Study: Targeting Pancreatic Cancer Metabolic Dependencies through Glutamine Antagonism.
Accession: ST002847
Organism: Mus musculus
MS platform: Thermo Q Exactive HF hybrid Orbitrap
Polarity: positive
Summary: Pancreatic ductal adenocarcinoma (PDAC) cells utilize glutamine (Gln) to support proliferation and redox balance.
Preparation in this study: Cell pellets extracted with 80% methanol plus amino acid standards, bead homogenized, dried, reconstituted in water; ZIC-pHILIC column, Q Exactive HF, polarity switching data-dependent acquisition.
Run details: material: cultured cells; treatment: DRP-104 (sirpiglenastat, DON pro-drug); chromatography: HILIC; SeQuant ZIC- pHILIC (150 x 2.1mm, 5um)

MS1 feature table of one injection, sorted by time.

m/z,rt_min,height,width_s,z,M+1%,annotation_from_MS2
164.0292,11.08,2.8e5,13,-,-,
664.1136,11.10,2.8e5,16,1,31,
129.0658,11.12,8.1e6,13,1,4,
132.0506,11.12,4.0e5,6,-,-,
83.0609,11.14,9.6e5,13,-,-,
187.0696,11.14,5.0e5,21,-,-,
90.0554,11.16,1.3e7,21,1,3,
116.0707,11.16,6.4e5,5,-,-,
94.0625,11.18,3.8e6,13,-,-,
243.0427,11.18,3.3e5,11,-,-,
170.0575,11.20,4.1e5,15,-,-,
90.0918,11.26,5.1e5,25,-,-,
203.0522,11.31,2.2e6,12,1,3,
250.0504,11.31,7.7e5,17,-,-,
251.0691,11.34,7.8e6,12,1,5,gamma-Glutamylcysteine; C8H14N2O5S [M+H]+
234.0766,11.34,6.3e6,17,1,4,
273.0506,11.34,4.5e5,11,-,-,
335.0936,11.36,6.4e5,12,1,10,
110.0272,11.42,1.1e6,12,-,-,
147.1081,11.42,3.1e5,11,-,-,
169.0581,11.45,1.9e6,11,1,4,
130.0765,11.45,3.2e5,11,-,-,
149.0231,11.47,7.5e5,17,1,6,
346.0457,11.47,3.2e5,20,1,13,
330.0721,11.49,4.7e6,16,1,6,
85.0482,11.51,7.2e5,13,-,-,
147.0762,11.53,8.2e7,15,1,6,
130.0498,11.53,8.1e7,16,1,6,
101.0713,11.53,1.5e6,15,1,4,
171.0762,11.53,1.2e6,13,-,-,
308.0903,11.55,2.5e7,16,1,9,
148.0733,11.55,4.3e5,12,-,-,
179.0483,11.55,3.4e5,16,-,-,
519.1769,11.55,3.3e5,15,-,-,
126.0219,11.65,7.4e6,13,1,1,
130.1589,11.67,5.8e5,50,-,-,
90.0554,11.71,5.4e6,12,1,3,
148.0038,11.71,2.9e5,15,-,-,
133.0607,11.76,7.7e5,11,-,-,
169.9856,11.76,2.9e5,15,-,-,
